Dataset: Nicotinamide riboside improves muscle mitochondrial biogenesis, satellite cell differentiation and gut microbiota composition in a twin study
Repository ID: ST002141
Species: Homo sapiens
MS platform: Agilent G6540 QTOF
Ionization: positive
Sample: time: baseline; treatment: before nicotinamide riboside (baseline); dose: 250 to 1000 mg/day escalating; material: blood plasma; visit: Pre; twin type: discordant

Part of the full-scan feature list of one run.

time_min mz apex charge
0.46 223.097 7.9e3 -
0.46 380.337 7.5e3 1
0.46 591.461 7.2e3 -
0.46 635.465 6.5e3 1
0.46 99.044 6.1e3 -
0.46 312.159 6.0e3 -
0.46 475.297 5.7e3 1
0.46 405.372 5.5e3 -
0.46 888.445 5.5e3 -
0.46 450.234 5.4e3 -
0.46 712.340 5.0e3 -
0.46 549.450 4.4e3 -
0.46 277.216 4.4e3 -
0.46 620.498 4.3e3 -
0.46 633.451 4.2e3 1
0.46 519.406 4.1e3 1
0.46 315.254 4.0e3 -
0.46 621.514 3.6e3 -
0.46 607.253 3.5e3 -
0.46 149.024 3.4e3 -
0.46 609.323 3.4e3 -
0.46 870.433 3.3e3 -
0.46 623.226 3.2e3 -
0.46 896.297 3.0e3 -
0.46 347.173 2.9e3 -
0.46 495.405 2.9e3 -
0.46 637.512 2.8e3 -
0.46 589.445 2.7e3 -
0.46 541.451 2.6e3 -
0.46 555.441 2.5e3 -
0.46 342.194 2.4e3 -
0.47 320.171 8.7e4 1
0.47 286.144 4.4e4 -
0.47 521.421 1.6e4 1
0.47 424.364 1.0e4 1
0.47 468.390 9.5e3 -
0.47 639.530 9.4e3 -
0.47 295.227 8.8e3 -
0.47 556.297 6.9e3 1
0.47 698.360 6.7e3 1
